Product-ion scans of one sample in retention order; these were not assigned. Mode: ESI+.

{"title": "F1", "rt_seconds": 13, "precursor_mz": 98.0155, "mz_values": [74.976, 75.000, 83.961, 84.006, 84.046, 89.954, 93.008, 93.044, 98.013], "intensity_values": [84, 784, 80, 999, 67, 468, 468, 46, 160]}

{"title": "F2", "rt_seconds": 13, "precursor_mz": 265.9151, "mz_values": [81.072, 84.961, 100.976, 100.990, 102.970, 105.069, 107.088, 136.931, 145.895, 148.006, 162.970, 170.979, 182.923, 188.013, 193.005, 193.923, 194.949, 197.052, 207.009, 245.907, 261.887, 264.056], "intensity_values": [183, 999, 214, 179, 192, 253, 227, 188, 183, 179, 284, 292, 270, 201, 188, 244, 249, 275, 183, 192, 249, 214]}

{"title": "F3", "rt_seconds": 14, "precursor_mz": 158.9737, "mz_values": [83.981, 84.962, 90.950, 96.973, 97.010, 99.936, 102.972, 106.030, 108.961, 115.020, 117.947, 118.946, 125.007, 130.974, 135.957, 142.949, 144.104, 148.079, 148.986, 149.014, 153.974, 154.969], "intensity_values": [191, 739, 199, 387, 230, 234, 490, 207, 253, 176, 999, 199, 218, 272, 987, 168, 176, 176, 214, 195, 272, 291]}

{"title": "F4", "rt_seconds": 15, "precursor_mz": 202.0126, "mz_values": [76.988, 77.021, 84.961, 85.036, 87.037, 88.075, 89.942, 90.948, 95.084, 97.011, 98.976, 108.957, 113.968, 131.005, 131.972, 132.975, 137.930, 138.991, 140.987, 145.965, 149.999, 185.982], "intensity_values": [112, 75, 999, 99, 140, 85, 68, 99, 109, 106, 99, 147, 112, 109, 225, 112, 68, 85, 140, 150, 351, 89]}

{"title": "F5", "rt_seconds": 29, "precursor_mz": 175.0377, "mz_values": [85.009, 87.014, 88.023, 90.020, 95.021, 95.086, 97.009, 102.971, 103.028, 116.073, 116.986, 117.981, 119.064, 121.032, 122.018, 128.023, 131.018, 132.995, 156.975, 157.981, 158.079, 158.092], "intensity_values": [110, 80, 999, 164, 110, 97, 177, 80, 144, 120, 90, 107, 110, 87, 107, 107, 104, 144, 110, 87, 97, 130]}

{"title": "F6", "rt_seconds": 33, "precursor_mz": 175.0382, "mz_values": [79.056, 88.024, 91.059, 100.987, 105.007, 105.069, 116.071, 119.004, 120.983, 123.015, 128.980, 138.938, 141.000, 146.032, 156.977, 165.060], "intensity_values": [196, 999, 88, 70, 165, 64, 85, 85, 95, 82, 80, 44, 51, 93, 80, 88]}

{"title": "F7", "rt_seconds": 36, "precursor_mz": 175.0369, "mz_values": [79.058, 84.960, 85.015, 86.998, 88.023, 91.058, 95.086, 121.030, 122.009, 129.102, 131.107, 147.045, 147.113, 149.026, 151.959, 169.951], "intensity_values": [71, 149, 92, 92, 999, 128, 156, 85, 217, 149, 124, 85, 53, 128, 139, 92]}

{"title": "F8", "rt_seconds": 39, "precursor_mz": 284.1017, "mz_values": [83.028, 92.955, 95.088, 110.035, 123.080, 128.046, 131.975, 135.031, 145.105, 147.994, 152.057, 153.046, 154.045, 164.987, 171.083, 173.144, 179.004, 206.048, 225.234, 226.970, 232.987, 238.882], "intensity_values": [136, 101, 139, 122, 125, 118, 97, 637, 97, 143, 999, 696, 150, 118, 136, 115, 129, 84, 153, 111, 146, 178]}

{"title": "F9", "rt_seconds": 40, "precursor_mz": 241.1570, "mz_values": [84.087, 104.006, 104.911, 105.040, 107.089, 116.979, 121.105, 128.066, 135.946, 156.141, 159.117, 163.088, 172.959, 174.990, 177.038, 178.932, 180.155, 184.012, 188.925, 190.968, 215.081, 241.156], "intensity_values": [168, 80, 141, 124, 84, 117, 101, 80, 97, 124, 134, 131, 131, 124, 97, 80, 111, 101, 94, 80, 87, 999]}

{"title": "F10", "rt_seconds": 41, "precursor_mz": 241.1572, "mz_values": [84.086, 84.962, 95.052, 102.973, 109.105, 114.093, 119.968, 124.983, 131.973, 141.978, 152.020, 154.943, 159.054, 162.993, 166.080, 168.107, 172.953, 174.988, 181.989, 213.159, 218.010, 241.157], "intensity_values": [122, 159, 106, 185, 86, 93, 119, 86, 136, 89, 106, 202, 119, 116, 126, 129, 139, 122, 218, 96, 199, 999]}

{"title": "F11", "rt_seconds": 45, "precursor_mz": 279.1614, "mz_values": [83.089, 84.962, 90.931, 93.021, 95.089, 99.007, 106.073, 111.046, 119.060, 120.056, 121.038, 122.099, 138.010, 139.005, 144.958, 149.026, 151.030, 164.925, 185.962, 211.004, 251.117, 277.203], "intensity_values": [74, 138, 119, 88, 97, 74, 69, 100, 81, 69, 121, 78, 69, 95, 74, 999, 78, 112, 112, 74, 71, 69]}

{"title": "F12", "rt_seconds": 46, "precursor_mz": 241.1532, "mz_values": [84.084, 84.964, 98.060, 100.016, 113.029, 118.919, 120.982, 123.009, 127.007, 132.992, 151.048, 154.946, 159.123, 161.011, 178.972, 186.022, 196.095, 212.092, 218.989, 230.082, 231.054, 241.155], "intensity_values": [139, 89, 93, 236, 66, 85, 159, 132, 159, 101, 89, 128, 93, 128, 128, 186, 151, 81, 116, 93, 74, 999]}

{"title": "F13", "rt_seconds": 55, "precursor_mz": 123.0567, "mz_values": [78.033, 78.998, 79.057, 80.052, 86.995, 88.032, 95.059, 96.045, 97.050, 99.042, 105.049, 123.057], "intensity_values": [108, 41, 130, 999, 51, 67, 62, 309, 46, 64, 53, 891]}

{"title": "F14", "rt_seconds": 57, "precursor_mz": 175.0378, "mz_values": [79.059, 80.993, 84.961, 87.043, 88.023, 90.952, 105.078, 115.058, 117.948, 119.081, 120.985, 122.013], "intensity_values": [84, 110, 51, 51, 999, 75, 57, 88, 77, 82, 71, 132]}

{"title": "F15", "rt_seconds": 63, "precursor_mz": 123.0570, "mz_values": [77.041, 80.049, 96.046, 123.058], "intensity_values": [65, 707, 236, 999]}

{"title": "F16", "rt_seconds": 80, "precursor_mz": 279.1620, "mz_values": [79.051, 86.978, 90.951, 96.047, 98.976, 117.069, 121.041, 122.043, 135.114, 138.972, 148.925, 149.024, 149.171, 155.026, 165.076, 180.144, 205.923, 213.891, 228.036, 229.075, 233.061, 236.089], "intensity_values": [88, 85, 78, 85, 75, 70, 156, 103, 88, 118, 100, 999, 73, 70, 88, 68, 68, 73, 75, 70, 80, 118]}

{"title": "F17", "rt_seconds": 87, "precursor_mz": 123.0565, "mz_values": [78.034, 80.051, 96.045, 105.069, 123.057], "intensity_values": [112, 468, 143, 43, 999]}

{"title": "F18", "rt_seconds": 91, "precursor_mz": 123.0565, "mz_values": [80.050, 81.050, 96.043, 99.012, 105.049, 106.027, 123.057], "intensity_values": [424, 50, 350, 79, 133, 61, 999]}

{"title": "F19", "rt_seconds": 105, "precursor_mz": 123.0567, "mz_values": [80.051, 95.066, 96.046, 105.049, 123.057], "intensity_values": [999, 174, 344, 145, 847]}

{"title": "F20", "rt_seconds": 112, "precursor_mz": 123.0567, "mz_values": [80.051, 88.022, 96.046, 106.033, 123.058], "intensity_values": [999, 46, 176, 87, 915]}

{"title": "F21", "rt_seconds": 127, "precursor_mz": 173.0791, "mz_values": [84.080, 84.962, 85.029, 88.023, 90.906, 91.054, 93.065, 96.934, 100.982, 102.973, 112.083, 117.071, 120.981, 129.025, 144.925], "intensity_values": [146, 999, 111, 357, 131, 46, 106, 74, 57, 351, 106, 43, 88, 80, 68]}

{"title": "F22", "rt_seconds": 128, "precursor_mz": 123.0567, "mz_values": [78.034, 80.052, 81.964, 88.024, 95.047, 123.057], "intensity_values": [179, 820, 61, 95, 182, 999]}

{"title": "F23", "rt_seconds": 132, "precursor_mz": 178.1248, "mz_values": [78.042, 79.053, 84.964, 91.057, 94.045, 95.085, 97.009, 105.003, 113.009, 117.001, 119.001, 119.049, 130.100, 131.977, 132.004, 135.026, 136.002, 178.125], "intensity_values": [99, 143, 119, 999, 151, 75, 131, 75, 127, 139, 111, 270, 194, 147, 143, 111, 127, 587]}

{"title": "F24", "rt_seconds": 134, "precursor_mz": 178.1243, "mz_values": [79.058, 84.958, 90.021, 91.057, 92.060, 100.992, 107.950, 113.965, 119.051, 120.080, 121.024, 121.991, 122.084, 132.004, 138.132, 144.046, 148.993, 175.025, 178.124], "intensity_values": [53, 47, 50, 999, 88, 48, 62, 48, 564, 50, 62, 51, 47, 51, 53, 69, 54, 41, 648]}

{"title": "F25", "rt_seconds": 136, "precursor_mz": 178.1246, "mz_values": [91.056, 92.059, 114.990, 119.051, 122.022, 135.002, 178.126], "intensity_values": [999, 60, 40, 489, 40, 50, 251]}

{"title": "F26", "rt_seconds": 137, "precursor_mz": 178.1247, "mz_values": [89.040, 91.021, 91.056, 92.059, 95.051, 98.100, 98.996, 102.975, 119.051, 121.089, 122.088, 133.000, 149.029, 160.081, 178.125], "intensity_values": [50, 45, 999, 165, 44, 70, 64, 65, 633, 95, 65, 64, 62, 47, 224]}

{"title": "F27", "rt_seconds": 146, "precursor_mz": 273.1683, "mz_values": [81.071, 85.027, 91.056, 93.070, 97.066, 99.046, 105.071, 109.068, 111.046, 111.084, 119.092, 121.064, 121.105, 123.080, 159.119, 167.112, 173.098, 177.091, 190.071, 201.099, 255.129, 273.168], "intensity_values": [187, 158, 130, 130, 187, 161, 118, 272, 307, 158, 165, 154, 295, 191, 135, 180, 170, 128, 154, 172, 125, 999]}

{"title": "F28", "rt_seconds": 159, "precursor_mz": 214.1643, "mz_values": [75.026, 77.006, 77.045, 79.022, 91.050, 93.073, 95.019, 95.052, 97.035, 105.074, 106.032, 106.074, 109.105, 117.076, 119.094, 131.095, 155.045, 165.010, 169.099, 173.137, 183.034, 195.142], "intensity_values": [81, 107, 139, 999, 68, 66, 238, 57, 157, 74, 65, 51, 78, 75, 58, 52, 56, 60, 66, 103, 53, 54]}

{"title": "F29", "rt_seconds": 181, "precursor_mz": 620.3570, "mz_values": [86.098, 125.001, 184.076, 185.078], "intensity_values": [421, 328, 999, 56]}

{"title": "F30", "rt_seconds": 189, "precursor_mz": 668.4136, "mz_values": [86.098, 125.001, 184.075, 185.079], "intensity_values": [302, 265, 999, 67]}

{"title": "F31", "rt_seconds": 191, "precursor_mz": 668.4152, "mz_values": [81.035, 86.098, 125.001, 184.075, 185.078, 475.342], "intensity_values": [43, 315, 263, 999, 73, 57]}

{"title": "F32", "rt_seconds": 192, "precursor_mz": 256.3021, "mz_values": [85.103, 89.062, 91.057, 99.044, 117.058, 121.064, 129.068, 135.092, 136.973, 137.135, 151.153, 154.173, 159.121, 205.879, 220.108, 227.144, 237.028, 239.150, 256.300], "intensity_values": [101, 133, 171, 126, 136, 98, 98, 122, 101, 98, 91, 129, 108, 84, 105, 80, 112, 133, 999]}

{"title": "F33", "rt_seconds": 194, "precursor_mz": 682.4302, "mz_values": [86.098, 125.002, 184.075, 185.078], "intensity_values": [303, 271, 999, 66]}

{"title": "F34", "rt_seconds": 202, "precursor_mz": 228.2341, "mz_values": [75.067, 86.038, 88.076, 95.089, 102.094, 109.085, 113.027, 114.011, 116.108, 129.062, 130.124, 141.092, 182.076, 195.143, 228.233], "intensity_values": [79, 53, 112, 70, 293, 68, 81, 30, 108, 32, 47, 47, 26, 68, 999]}

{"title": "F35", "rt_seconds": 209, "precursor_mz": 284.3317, "mz_values": [95.052, 108.956, 149.045, 183.115, 187.154, 197.146, 202.098, 212.241, 221.162, 242.247, 284.334], "intensity_values": [92, 104, 54, 47, 43, 62, 83, 88, 109, 28, 999]}

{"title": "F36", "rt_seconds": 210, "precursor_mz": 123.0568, "mz_values": [96.045, 106.035, 107.059, 119.958, 123.057], "intensity_values": [180, 284, 376, 112, 999]}

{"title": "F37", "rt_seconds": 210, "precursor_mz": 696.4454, "mz_values": [81.036, 86.098, 125.001, 135.082, 184.075, 185.078, 503.374, 504.377], "intensity_values": [149, 334, 248, 41, 999, 56, 138, 45]}

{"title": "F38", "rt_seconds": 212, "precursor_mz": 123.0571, "mz_values": [80.053, 96.045, 123.056], "intensity_values": [635, 55, 999]}

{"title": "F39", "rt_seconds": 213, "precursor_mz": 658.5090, "mz_values": [79.056, 81.037, 86.098, 87.044, 89.062, 125.001, 133.087, 177.113, 184.075, 185.081, 658.514], "intensity_values": [44, 75, 316, 41, 100, 290, 76, 43, 999, 57, 55]}

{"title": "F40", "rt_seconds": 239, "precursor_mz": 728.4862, "mz_values": [86.098, 125.001, 184.075, 185.079], "intensity_values": [272, 209, 999, 44]}

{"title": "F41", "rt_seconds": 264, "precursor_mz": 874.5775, "mz_values": [86.098, 125.001, 184.075, 185.078], "intensity_values": [196, 131, 999, 64]}

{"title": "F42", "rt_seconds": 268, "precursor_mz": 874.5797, "mz_values": [86.098, 125.001, 184.075, 185.078], "intensity_values": [178, 124, 999, 55]}

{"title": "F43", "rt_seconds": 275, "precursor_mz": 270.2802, "mz_values": [79.056, 80.059, 83.086, 84.084, 85.099, 95.951, 97.101, 123.993, 148.085, 158.016, 171.018, 225.247, 237.230, 251.250, 270.280], "intensity_values": [74, 72, 51, 145, 70, 43, 53, 76, 49, 57, 168, 86, 45, 65, 999]}

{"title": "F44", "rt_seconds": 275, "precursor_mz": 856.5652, "mz_values": [86.098, 125.001, 184.075, 185.079], "intensity_values": [198, 157, 999, 48]}

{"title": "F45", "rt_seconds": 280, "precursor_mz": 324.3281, "mz_values": [82.075, 83.088, 84.081, 86.057, 92.948, 95.089, 107.088, 109.099, 112.954, 117.092, 118.080, 135.121, 158.152, 177.059, 180.180, 187.225, 256.272, 285.279, 306.261, 306.315, 309.263, 324.327], "intensity_values": [46, 50, 81, 56, 43, 53, 37, 55, 50, 37, 50, 35, 46, 55, 55, 41, 41, 32, 38, 108, 29, 999]}

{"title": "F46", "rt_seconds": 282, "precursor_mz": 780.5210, "mz_values": [86.098, 125.002, 184.075, 185.078], "intensity_values": [260, 202, 999, 58]}

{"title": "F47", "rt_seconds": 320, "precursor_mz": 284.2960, "mz_values": [79.056, 84.081, 168.094, 175.115, 193.107, 228.908, 244.848, 284.294], "intensity_values": [147, 166, 147, 134, 157, 207, 55, 999]}

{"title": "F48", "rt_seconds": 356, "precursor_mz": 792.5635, "mz_values": [86.098, 125.001, 184.075, 185.078, 651.534], "intensity_values": [196, 166, 999, 63, 63]}

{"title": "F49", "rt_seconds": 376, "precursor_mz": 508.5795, "mz_values": [85.067, 88.077, 109.101, 158.093, 256.303, 270.317, 284.329, 285.319, 488.873, 490.535, 504.891, 505.470, 505.542, 506.560, 508.581], "intensity_values": [21, 30, 26, 26, 99, 59, 125, 46, 23, 19, 9, 17, 14, 46, 999]}

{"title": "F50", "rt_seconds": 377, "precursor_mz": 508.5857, "mz_values": [85.101, 86.106, 238.260, 239.144, 256.302, 268.299, 283.309, 284.323, 285.835, 365.034, 477.524, 503.771, 504.341, 506.569, 508.583], "intensity_values": [22, 32, 21, 27, 91, 14, 22, 21, 17, 24, 17, 17, 13, 132, 999]}

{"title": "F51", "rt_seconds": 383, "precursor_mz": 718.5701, "mz_values": [86.099, 95.087, 125.002, 184.076, 185.081, 577.522], "intensity_values": [283, 55, 222, 999, 52, 89]}

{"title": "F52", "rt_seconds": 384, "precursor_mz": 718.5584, "mz_values": [83.087, 86.098, 95.087, 125.002, 184.076, 185.078, 577.523, 578.521], "intensity_values": [42, 205, 80, 219, 999, 52, 107, 41]}

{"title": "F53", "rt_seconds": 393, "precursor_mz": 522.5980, "mz_values": [83.086, 85.101, 125.000, 264.270, 270.319, 520.583, 522.597], "intensity_values": [74, 69, 60, 87, 68, 835, 999]}

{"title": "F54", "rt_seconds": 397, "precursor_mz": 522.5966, "mz_values": [83.088, 85.103, 86.103, 97.100, 184.070, 253.274, 264.270, 268.298, 270.315, 271.326, 486.055, 492.195, 519.562, 520.582, 522.598], "intensity_values": [53, 34, 19, 22, 18, 19, 22, 28, 44, 16, 13, 12, 15, 287, 999]}

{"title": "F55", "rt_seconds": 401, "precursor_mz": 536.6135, "mz_values": [79.053, 81.080, 95.088, 104.105, 110.103, 125.022, 167.085, 262.251, 264.266, 265.272, 282.283, 283.281, 284.301, 284.334, 285.330, 299.059, 312.376, 319.317, 532.798, 533.314, 534.583, 536.612], "intensity_values": [22, 36, 21, 23, 26, 30, 23, 29, 52, 22, 200, 23, 71, 107, 71, 28, 29, 30, 28, 29, 51, 999]}

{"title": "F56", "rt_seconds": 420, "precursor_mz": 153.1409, "mz_values": [109.054, 110.080, 153.145], "intensity_values": [76, 133, 999]}

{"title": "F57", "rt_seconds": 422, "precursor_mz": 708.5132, "mz_values": [91.056, 147.117, 184.075, 251.048, 307.111, 327.080, 328.084, 383.142, 384.147, 439.207, 440.209, 495.268, 496.273, 497.275, 551.330, 552.334, 607.393, 608.394, 663.455, 664.459, 708.513], "intensity_values": [56, 123, 41, 252, 50, 651, 142, 611, 135, 840, 213, 999, 301, 69, 530, 166, 459, 202, 247, 124, 140]}

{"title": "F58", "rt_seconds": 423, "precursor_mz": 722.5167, "mz_values": [86.098, 125.001, 147.118, 184.075, 251.047, 327.079, 328.083, 383.143, 384.144, 439.206, 440.209, 495.268, 496.271, 551.331, 552.337, 607.396, 608.401, 663.459, 685.439, 686.440], "intensity_values": [229, 184, 49, 999, 88, 262, 61, 255, 58, 244, 82, 299, 78, 117, 53, 138, 44, 63, 368, 151]}

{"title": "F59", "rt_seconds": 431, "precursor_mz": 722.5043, "mz_values": [86.098, 125.001, 184.075, 185.077, 251.047, 327.078, 383.141, 439.204, 495.268, 496.271, 551.326, 607.394, 685.439], "intensity_values": [252, 210, 999, 82, 41, 72, 88, 115, 105, 44, 66, 40, 110]}

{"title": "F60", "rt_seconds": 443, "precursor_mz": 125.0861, "mz_values": [83.061, 84.048, 84.055, 125.087], "intensity_values": [999, 216, 318, 840]}

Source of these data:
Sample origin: Mus musculus
Acquired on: maXis
Health: uninfected control
Material: heart tissue
Project: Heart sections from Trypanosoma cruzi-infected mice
